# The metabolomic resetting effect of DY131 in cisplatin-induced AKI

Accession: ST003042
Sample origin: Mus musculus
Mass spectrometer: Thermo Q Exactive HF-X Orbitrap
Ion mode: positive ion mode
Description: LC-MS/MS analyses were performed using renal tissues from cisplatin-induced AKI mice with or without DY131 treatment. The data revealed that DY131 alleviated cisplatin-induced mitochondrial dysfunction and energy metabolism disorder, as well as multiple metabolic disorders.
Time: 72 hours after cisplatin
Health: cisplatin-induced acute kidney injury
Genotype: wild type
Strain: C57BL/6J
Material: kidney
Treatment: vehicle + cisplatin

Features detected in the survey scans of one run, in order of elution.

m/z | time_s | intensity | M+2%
100.1 | 60 | 1.7e5 | -
603.5 | 61 | 3.2e5 | -
140.1 | 61 | 2.7e5 | -
79.0 | 61 | 2.7e5 | -
118.1 | 61 | 2.3e5 | -
280.2 | 61 | 2.1e5 | -
599.5 | 61 | 1.8e5 | -
742.5 | 62 | 3.5e5 | -
575.5 | 62 | 3.2e5 | -
627.5 | 62 | 2.0e5 | -
344.3 | 65 | 1.4e5 | -
718.6 | 65 | 1.0e5 | -
880.6 | 66 | 1.4e5 | -
181.0 | 66 | 9.7e4 | -
99.1 | 66 | 1.4e5 | -
716.5 | 70 | 8.7e4 | -
140.1 | 72 | 2.1e5 | -
173.1 | 72 | 8.6e4 | -
137.1 | 72 | 8.6e4 | -
88.1 | 73 | 2.1e5 | -
138.1 | 73 | 8.7e4 | -
100.1 | 74 | 9.0e4 | -
700.6 | 75 | 9.9e4 | -
191.1 | 76 | 1.1e5 | -
177.1 | 77 | 1.3e5 | -
717.5 | 78 | 5.0e4 | -
129.1 | 79 | 2.4e5 | -
127.1 | 80 | 2.1e5 | -
771.6 | 80 | 2.0e5 | -
142.1 | 80 | 1.2e5 | -
167.2 | 81 | 1.3e5 | -
880.6 | 81 | 6.7e4 | -
390.3 | 83 | 3.2e5 | -
82.0 | 83 | 1.2e5 | -
94.1 | 83 | 8.2e4 | -
83.1 | 84 | 3.6e5 | -
212.2 | 84 | 1.1e5 | -
252.3 | 84 | 2.0e5 | -
206.1 | 85 | 2.8e5 | -
199.2 | 87 | 6.6e4 | -
751.5 | 88 | 3.4e5 | -
771.6 | 88 | 2.0e5 | -
85.1 | 89 | 1.4e5 | -
168.1 | 89 | 1.3e5 | -
777.6 | 90 | 1.8e5 | -
628.5 | 90 | 8.1e4 | -
181.0 | 91 | 1.0e5 | -
623.5 | 91 | 8.6e4 | -
167.2 | 92 | 1.2e5 | -
626.5 | 92 | 9.2e4 | -
93.1 | 92 | 5.0e4 | -
88.1 | 93 | 1.2e5 | -
224.1 | 93 | 1.1e5 | -
183.1 | 93 | 2.5e5 | -
98.1 | 94 | 6.4e4 | -
140.1 | 95 | 3.3e5 | -
169.1 | 95 | 1.6e5 | -
113.1 | 95 | 6.8e4 | -
151.1 | 98 | 3.6e5 | -
126.1 | 98 | 3.4e5 | -
162.1 | 98 | 1.3e5 | -
81.0 | 100 | 1.7e5 | -
138.1 | 100 | 1.7e5 | -
116.1 | 100 | 1.0e5 | -
154.1 | 100 | 4.6e4 | -
143.1 | 103 | 6.5e4 | -
83.1 | 103 | 3.8e5 | -
256.3 | 103 | 3.1e5 | -
187.1 | 103 | 5.2e4 | -
702.5 | 103 | 5.2e4 | -
296.1 | 104 | 3.0e5 | -
148.1 | 104 | 9.3e4 | -
706.5 | 104 | 6.5e4 | -
74.1 | 105 | 2.8e5 | -
224.1 | 105 | 1.2e5 | -
150.1 | 106 | 2.1e5 | -
120.1 | 106 | 1.1e5 | -
118.1 | 106 | 7.8e4 | -
96.0 | 106 | 5.4e4 | -
85.1 | 108 | 1.4e5 | -
626.5 | 108 | 8.6e4 | -
94.1 | 109 | 9.7e4 | -
80.0 | 109 | 5.0e4 | -
371.2 | 110 | 2.0e5 | -
623.5 | 110 | 7.8e4 | -
84.1 | 112 | 2.5e5 | -
140.1 | 112 | 2.8e5 | -
813.6 | 112 | 2.4e5 | -
838.6 | 113 | 1.4e5 | -
246.2 | 114 | 3.3e5 | -
129.1 | 114 | 1.2e5 | -
89.1 | 115 | 9.7e4 | -
386.3 | 115 | 4.8e4 | -
337.3 | 116 | 1.2e5 | -
700.5 | 116 | 8.5e4 | -
74.1 | 117 | 2.3e5 | -
94.1 | 118 | 1.1e5 | -
244.3 | 118 | 6.2e4 | -
140.1 | 119 | 2.7e5 | -
777.6 | 119 | 9.2e4 | -
98.1 | 119 | 6.2e4 | -
226.2 | 120 | 8.3e4 | -
113.1 | 121 | 3.8e5 | -
753.6 | 121 | 1.3e5 | -
337.3 | 121 | 7.7e4 | -
772.6 | 122 | 1.4e5 | -
187.1 | 122 | 6.4e4 | -
148.1 | 122 | 6.9e4 | -
74.1 | 123 | 2.2e5 | -
86.1 | 123 | 2.1e5 | -
120.1 | 123 | 1.1e5 | -
232.1 | 123 | 6.8e4 | -
188.1 | 123 | 6.6e4 | -
166.0 | 124 | 2.0e5 | -
241.0 | 124 | 1.1e5 | -
84.1 | 126 | 1.9e5 | -
599.5 | 126 | 1.5e5 | -
727.5 | 126 | 1.1e5 | -
339.3 | 126 | 1.0e5 | -
625.5 | 129 | 1.7e5 | -
628.5 | 129 | 9.1e4 | -
302.3 | 130 | 3.2e5 | -
244.3 | 130 | 3.1e5 | -
84.1 | 130 | 2.6e5 | -
194.2 | 130 | 1.2e5 | -
700.5 | 130 | 1.0e5 | -
726.5 | 131 | 3.2e5 | -
167.1 | 131 | 1.9e5 | -
337.3 | 131 | 1.0e5 | -
209.1 | 132 | 4.8e4 | -
142.1 | 132 | 9.7e4 | -
148.0 | 132 | 7.4e4 | -
160.0 | 135 | 6.1e4 | -
773.6 | 136 | 1.2e5 | -
703.5 | 136 | 8.4e4 | -
251.1 | 136 | 8.4e4 | -
139.0 | 137 | 2.8e5 | -
90.1 | 137 | 1.9e5 | -
838.6 | 137 | 1.0e5 | -
143.1 | 137 | 9.4e4 | -
211.1 | 138 | 1.5e5 | -
821.6 | 138 | 6.8e4 | -
71.6 | 138 | 3.2e4 | -
140.1 | 139 | 2.7e5 | -
74.1 | 139 | 2.1e5 | -
96.0 | 139 | 3.7e4 | -
177.1 | 140 | 1.5e5 | -
470.2 | 141 | 4.6e4 | -
743.5 | 142 | 2.7e5 | -
81.0 | 142 | 1.3e5 | -
600.5 | 142 | 9.1e4 | -
398.8 | 142 | 5.8e4 | -
717.5 | 143 | 1.7e5 | -
754.5 | 143 | 1.1e5 | -
166.0 | 143 | 8.6e4 | -
781.6 | 144 | 2.7e5 | -
718.6 | 144 | 2.4e5 | -
207.2 | 144 | 8.2e4 | -
120.1 | 144 | 5.2e4 | -
763.6 | 145 | 3.1e5 | -
702.5 | 145 | 1.6e5 | -
194.2 | 145 | 1.0e5 | -
94.1 | 145 | 7.8e4 | -
716.5 | 146 | 3.7e5 | -
720.6 | 146 | 2.4e5 | -
89.1 | 146 | 1.0e5 | -
601.5 | 146 | 8.3e4 | -
235.1 | 147 | 2.6e5 | -
212.1 | 147 | 1.6e5 | -
81.0 | 147 | 1.3e5 | -
337.2 | 147 | 6.6e4 | -
118.1 | 147 | 6.2e4 | -
99.1 | 149 | 2.6e5 | -
258.1 | 149 | 9.8e4 | -
360.3 | 149 | 5.5e4 | -
150.1 | 150 | 3.2e5 | -
730.5 | 150 | 3.0e5 | -
140.1 | 150 | 2.8e5 | -
707.5 | 150 | 2.1e5 | -
86.1 | 150 | 1.8e5 | -
100.1 | 150 | 1.3e5 | -
260.1 | 150 | 1.0e5 | -
753.6 | 150 | 8.1e4 | -
199.2 | 150 | 6.4e4 | -
470.1 | 150 | 5.5e4 | -
285.1 | 151 | 2.9e5 | -
171.1 | 151 | 1.7e5 | -
132.1 | 151 | 1.1e5 | -
89.1 | 151 | 9.4e4 | -
200.0 | 151 | 9.2e4 | -
692.6 | 151 | 8.3e4 | -
704.5 | 151 | 7.5e4 | -
603.5 | 151 | 6.8e4 | -
228.2 | 151 | 4.3e4 | -
82.0 | 151 | 4.3e4 | -
113.0 | 151 | 1.3e5 | -
326.1 | 151 | 1.2e5 | -
109.1 | 151 | 1.1e5 | -
159.1 | 151 | 1.1e5 | -
180.1 | 151 | 9.7e4 | -
